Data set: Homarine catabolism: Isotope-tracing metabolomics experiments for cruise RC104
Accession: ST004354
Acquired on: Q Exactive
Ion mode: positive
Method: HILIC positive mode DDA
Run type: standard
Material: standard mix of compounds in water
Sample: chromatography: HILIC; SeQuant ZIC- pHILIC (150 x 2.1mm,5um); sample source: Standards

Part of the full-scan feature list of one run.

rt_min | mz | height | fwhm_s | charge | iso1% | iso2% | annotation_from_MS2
7.84 | 102.1281 | 3.2e5 | 36 | - | - | - |
7.84 | 179.1315 | 6.3e4 | 8 | - | - | - |
7.84 | 204.1768 | 4.0e4 | 18 | - | - | - |
7.86 | 257.1528 | 8.9e4 | 164 | - | - | - |
7.86 | 179.6257 | 5.2e4 | 8 | - | - | - |
7.89 | 190.1074 | 2.3e5 | 175 | - | - | - | C8H16NO4+
7.89 | 97.9918 | 1.9e5 | 32 | - | - | - |
7.89 | 203.3710 | 7.9e4 | 9 | - | - | - |
7.89 | 204.8791 | 7.6e4 | 9 | - | - | - |
7.89 | 145.0495 | 6.0e4 | 18 | - | - | - |
7.89 | 201.2075 | 4.0e4 | 52 | - | - | - | C10H25N4+
7.91 | 204.1229 | 4.9e7 | 20 | 1 | 10 | 1 | C9H18NO4+
7.91 | 205.1206 | 1.9e5 | 19 | - | - | - |
7.91 | 216.0854 | 1.0e5 | 102 | - | - | - |
7.93 | 85.0290 | 4.5e5 | 20 | 1 | 7 | - |
7.93 | 118.0865 | 1.3e5 | 21 | - | - | - |
7.93 | 207.1307 | 5.0e4 | 16 | - | - | - |
7.95 | 194.0846 | 2.4e5 | 171 | 1 | 11 | - |
7.95 | 84.0580 | 3.8e4 | 24 | - | - | - |
7.97 | 89.1079 | 1.6e5 | 299 | - | - | - |
7.97 | 232.1542 | 1.4e5 | 6 | - | - | - |
7.97 | 64.0165 | 1.2e5 | 55 | - | - | - |
7.97 | 140.0818 | 1.0e5 | 6 | - | - | - |
7.99 | 213.0984 | 1.7e5 | 158 | - | - | - |
7.99 | 204.2762 | 9.7e4 | 7 | - | - | - |
7.99 | 203.9695 | 8.0e4 | 28 | - | - | - |
8.01 | 86.0970 | 7.0e5 | 18 | 1 | 5 | - |
8.01 | 94.5458 | 5.4e4 | 34 | - | - | - |
8.04 | 236.1243 | 5.1e4 | 19 | - | - | - |
8.04 | 217.9857 | 5.1e4 | 16 | - | - | - |
8.06 | 132.1020 | 2.1e6 | 18 | 1 | 7 | - | C6H14NO2+
8.08 | 172.1161 | 5.9e4 | 162 | - | - | - |
8.10 | 136.1121 | 3.0e5 | 242 | - | - | - | C9H14N+
8.12 | 110.0352 | 5.7e4 | 19 | - | - | - |
8.16 | 137.0458 | 8.1e6 | 22 | 1 | 5 | - |
8.16 | 138.0428 | 1.1e5 | 20 | 1 | 8 | - |
8.18 | 269.0880 | 2.3e6 | 23 | 1 | 10 | 1 |
8.18 | 314.1457 | 1.2e6 | 23 | 1 | 15 | - |
8.18 | 291.0698 | 5.7e5 | 22 | 1 | 10 | - |
8.18 | 307.0438 | 1.9e5 | 22 | 1 | 14 | 9 | C10H12KN4O5+
8.18 | 327.1410 | 1.1e5 | 23 | 1 | 19 | - |
8.18 | 94.5463 | 4.3e4 | 30 | - | - | - |
8.20 | 130.0500 | 9.4e4 | 17 | - | - | - |
8.20 | 357.1879 | 6.2e4 | 20 | - | - | - |
8.23 | 168.0506 | 6.7e4 | 17 | - | - | - |
8.23 | 176.0740 | 5.2e4 | 17 | - | - | - |
8.23 | 308.1339 | 4.8e4 | 19 | - | - | - |
8.25 | 150.0583 | 2.4e6 | 18 | 1 | 5 | 4 | Methionine, C5H11NO2S [M+H]+
8.25 | 133.0318 | 6.3e5 | 16 | 1 | 5 | 4 | C5H9O2S+
8.27 | 148.0426 | 2.5e5 | 15 | 1 | 5 | 5 |
8.27 | 209.0771 | 1.6e5 | 16 | 1 | 11 | 16 |
8.27 | 104.0532 | 1.5e5 | 16 | - | - | - |
8.27 | 254.0807 | 3.6e4 | 18 | - | - | - |
8.29 | 336.1651 | 1.8e5 | 20 | 1 | 14 | - |
8.32 | 380.1914 | 3.9e4 | 29 | - | - | - |
8.32 | 87.0446 | 3.9e4 | 40 | - | - | - |
8.41 | 138.0549 | 4.9e6 | 18 | 1 | 8 | - |
8.48 | 94.5463 | 4.8e4 | 21 | - | - | - |
8.55 | 128.9536 | 7.9e4 | 52 | - | - | - |
8.65 | 186.9441 | 5.2e4 | 48 | - | - | - |
8.69 | 234.0972 | 8.8e4 | 17 | 1 | 10 | - |
8.69 | 120.9725 | 8.1e4 | 131 | 1 | 15 | 12 |
8.71 | 266.1234 | 7.5e5 | 17 | 1 | 11 | - | C10H20NO7+
8.71 | 122.0313 | 3.9e4 | 6 | - | - | - |
8.83 | 94.5460 | 5.8e4 | 22 | - | - | - |
8.87 | 208.0932 | 4.9e4 | 19 | - | - | - |
8.89 | 104.0710 | 2.1e7 | 17 | 1 | 4 | - | C4H10NO2+
8.89 | 97.0401 | 3.8e4 | 22 | - | - | - |
8.91 | 120.6884 | 4.1e4 | 17 | - | - | - |
8.93 | 105.0680 | 7.9e4 | 17 | - | - | - |
8.93 | 250.1285 | 3.8e4 | 33 | - | - | - |
8.93 | 138.6273 | 3.6e4 | 20 | - | - | - |
8.97 | 95.0609 | 1.9e5 | 20 | 1 | 7 | - |
8.97 | 350.1444 | 5.0e4 | 15 | - | - | - |
8.99 | 121.0319 | 3.1e7 | 16 | 1 | 0 | 5 | C4H9O2S+
8.99 | 139.0502 | 2.3e7 | 16 | 1 | 7 | 1 | Urocanic acid, C6H6N2O2 [M+H]+
8.99 | 122.0353 | 1.4e6 | 16 | 1 | 9 | 4 |
8.99 | 93.0452 | 3.9e5 | 16 | 1 | 6 | 6 |
8.99 | 122.0313 | 2.5e5 | 16 | - | - | - |
8.99 | 179.0849 | 1.8e5 | 14 | - | - | - |
9.01 | 140.0472 | 1.5e5 | 17 | - | - | - |
9.01 | 64.0165 | 1.1e5 | 26 | - | - | - |
9.01 | 160.0588 | 3.9e4 | 19 | - | - | - |
9.03 | 218.1499 | 2.2e5 | 15 | 1 | 13 | - |
9.03 | 161.0939 | 1.8e5 | 15 | 1 | 10 | - |
9.03 | 158.1176 | 1.0e5 | 38 | - | - | - |
9.03 | 121.1015 | 9.5e4 | 10 | - | - | - |
9.03 | 122.0432 | 6.1e4 | 14 | - | - | - |
9.03 | 138.9638 | 5.9e4 | 11 | - | - | - |
9.03 | 139.1361 | 5.6e4 | 10 | - | - | - |
9.03 | 104.0150 | 3.9e4 | 9 | - | - | - |
9.05 | 160.0968 | 5.1e7 | 16 | 1 | 8 | 1 |
9.05 | 120.9618 | 9.7e4 | 11 | - | - | - |
9.05 | 94.5465 | 6.9e4 | 32 | - | - | - |
9.08 | 159.5743 | 6.7e4 | 11 | 3 | 29 | - |
9.08 | 60.0452 | 5.9e4 | 29 | - | - | - |
9.08 | 160.6220 | 5.6e4 | 15 | - | - | - |
9.09 | 82.0144 | 1.1e5 | 45 | - | - | - |
9.11 | 366.1757 | 6.7e4 | 21 | 1 | 22 | - |
9.11 | 221.0747 | 4.1e4 | 16 | - | - | - |
9.16 | 320.1703 | 4.5e4 | 21 | - | - | - |
9.16 | 275.1351 | 3.7e4 | 16 | - | - | - |
9.18 | 130.0863 | 1.0e7 | 16 | 1 | 7 | - | C6H12NO2+
9.18 | 118.0865 | 1.3e6 | 16 | 1 | 5 | - |
9.18 | 139.0179 | 7.2e5 | 10 | - | - | - |
9.18 | 234.1087 | 7.3e4 | 15 | - | - | - |
9.18 | 233.0747 | 4.2e4 | 23 | - | - | - |
9.19 | 84.0814 | 1.2e6 | 16 | 1 | 7 | - |
9.19 | 94.5461 | 7.4e4 | 17 | - | - | - |
9.19 | 222.1087 | 6.9e4 | 17 | - | - | - |
9.19 | 162.9844 | 3.8e4 | 223 | - | - | - |
9.22 | 207.1050 | 1.7e5 | 38 | - | - | - | C9H19O3S+
9.22 | 213.0985 | 1.4e5 | 100 | - | - | - |
9.22 | 144.1019 | 1.2e5 | 16 | 1 | 9 | - |
9.22 | 73.0848 | 7.6e4 | 123 | - | - | - |
9.24 | 128.0707 | 4.0e4 | 24 | - | - | - |
9.28 | 148.0968 | 6.6e5 | 20 | 1 | 7 | - | Hydroxyisoleucine, C6H13NO3 [M+H]+
9.28 | 310.1859 | 4.1e4 | 14 | - | - | - |
9.32 | 336.1651 | 1.2e6 | 17 | 1 | 15 | 2 | C14H26NO8+
9.32 | 308.1338 | 1.5e5 | 16 | 1 | 15 | - |
9.32 | 82.0144 | 1.0e5 | 11 | - | - | - |
9.37 | 206.1023 | 1.9e5 | 16 | - | - | - |
9.37 | 146.0812 | 5.7e4 | 17 | - | - | - |
9.37 | 189.0758 | 5.5e4 | 13 | - | - | - |
9.37 | 349.1604 | 5.4e4 | 17 | 1 | 17 | - |
9.39 | 280.1754 | 1.5e6 | 15 | 1 | 13 | 1 |
9.39 | 87.0446 | 2.1e5 | 16 | - | - | - |
9.39 | 85.0290 | 1.5e5 | 16 | 1 | 5 | - |
9.39 | 131.0703 | 1.3e5 | 14 | 1 | 6 | - |
9.39 | 94.5460 | 6.9e4 | 29 | - | - | - |
9.39 | 252.1440 | 6.6e4 | 15 | 1 | 11 | - |
9.39 | 234.1336 | 6.4e4 | 18 | 1 | 13 | - |
9.41 | 105.0550 | 4.0e4 | 12 | - | - | - |
9.44 | 176.1281 | 4.4e4 | 15 | - | - | - |
9.55 | 116.0708 | 1.0e7 | 15 | 1 | 6 | - |
9.55 | 220.0931 | 5.9e4 | 15 | 1 | 18 | 13 |
9.57 | 70.0658 | 9.1e5 | 19 | 1 | 4 | - |
9.60 | 82.0144 | 1.1e5 | 10 | - | - | - |
9.74 | 82.0144 | 1.2e5 | 8 | - | - | - |
9.76 | 160.0968 | 1.7e6 | 5 | 1 | 6 | - | C7H14NO3+
9.76 | 204.1231 | 1.3e6 | 5 | - | - | - |
9.76 | 179.0048 | 1.2e6 | 5 | - | - | - |
9.76 | 121.0320 | 9.4e5 | 5 | - | - | - |
9.76 | 218.1387 | 6.0e5 | 5 | - | - | - |
9.76 | 130.0864 | 4.7e5 | 5 | 1 | 7 | - |
9.76 | 127.0728 | 4.4e5 | 5 | - | - | - |
9.76 | 139.0502 | 4.3e5 | 5 | - | - | - |
9.76 | 114.0665 | 3.8e5 | 5 | - | - | - |
9.76 | 136.0618 | 3.6e5 | 5 | - | - | - |
9.76 | 140.0819 | 2.2e5 | 5 | - | - | - |
9.76 | 144.1019 | 1.7e5 | 5 | - | - | - |
9.76 | 84.0450 | 7.3e4 | 5 | - | - | - |
9.76 | 106.0866 | 7.1e4 | 97 | - | - | - |
9.76 | 166.1226 | 7.0e4 | 5 | - | - | - |
9.76 | 214.1073 | 6.8e4 | 6 | - | - | - |
9.76 | 209.0521 | 3.8e4 | 5 | - | - | - |
9.80 | 232.1180 | 6.5e5 | 14 | 1 | 11 | - | C10H18NO5+
9.80 | 95.0496 | 4.1e4 | 13 | - | - | - |
9.87 | 189.1234 | 6.3e6 | 16 | 1 | 9 | 1 |
9.87 | 84.0814 | 5.2e5 | 16 | 1 | 5 | - |
9.87 | 82.0144 | 1.3e5 | 9 | - | - | - |
9.87 | 252.1193 | 5.6e4 | 16 | - | - | - |
9.87 | 211.1053 | 4.9e4 | 14 | - | - | - |
9.87 | 147.0441 | 4.3e4 | 17 | - | - | - |
9.87 | 208.0969 | 4.1e4 | 15 | - | - | - | C11H14NO3+
9.87 | 247.1765 | 3.6e4 | 17 | - | - | - |
9.89 | 182.0812 | 1.1e6 | 16 | 1 | 9 | 1 | Tyrosine, C9H11NO3 [M+H]+
9.89 | 136.0758 | 2.7e5 | 16 | 1 | 8 | - | C8H10NO+
9.89 | 126.0915 | 1.9e5 | 13 | 1 | 8 | - |
9.89 | 165.0547 | 1.8e5 | 17 | 1 | 10 | - |
9.89 | 194.0449 | 1.2e5 | 17 | - | - | - |
9.89 | 123.0439 | 1.2e5 | 11 | - | - | - |
9.89 | 119.0494 | 6.0e4 | 15 | - | - | - |
9.89 | 91.0548 | 5.9e4 | 20 | - | - | - |
9.89 | 190.1204 | 3.9e4 | 16 | - | - | - |
9.91 | 286.1036 | 5.2e4 | 17 | - | - | - |
9.93 | 95.0496 | 4.6e4 | 16 | - | - | - |
10.00 | 334.1495 | 4.7e4 | 20 | - | - | - |
10.02 | 82.0144 | 1.4e5 | 8 | - | - | - |
10.02 | 296.1703 | 5.3e4 | 13 | - | - | - |
10.05 | 114.1110 | 8.7e4 | 168 | - | - | - |
10.09 | 223.9866 | 3.8e4 | 25 | - | - | - |
10.11 | 82.0143 | 1.6e5 | 6 | - | - | - |
10.13 | 163.0328 | 5.0e4 | 166 | - | - | - |
10.13 | 165.0638 | 4.0e4 | 15 | - | - | - |
10.16 | 162.1124 | 1.8e7 | 16 | 1 | 8 | 1 | C7H16NO3+
10.16 | 122.0065 | 1.9e5 | 268 | - | - | - |
10.16 | 237.9873 | 9.0e4 | 93 | - | - | - |
10.16 | 102.0918 | 8.1e4 | 19 | - | - | - |
10.16 | 156.9907 | 8.0e4 | 234 | - | - | - |
10.16 | 194.1176 | 7.9e4 | 214 | - | - | - |
10.16 | 261.0348 | 3.7e4 | 11 | - | - | - |
10.19 | 262.1284 | 2.3e7 | 22 | 1 | 12 | 1 | CAR 4:1;O2, C11H19NO6 [M+H]+
10.19 | 313.0002 | 1.4e5 | 203 | - | - | - |
10.19 | 163.1096 | 6.4e4 | 17 | - | - | - |
10.19 | 122.0814 | 4.6e4 | 13 | - | - | - |
10.19 | 262.3505 | 4.4e4 | 15 | - | - | - |
10.21 | 87.0446 | 3.0e5 | 7 | - | - | - |
10.21 | 64.0165 | 8.0e4 | 33 | - | - | - |
10.21 | 221.0234 | 5.9e4 | 199 | - | - | - |
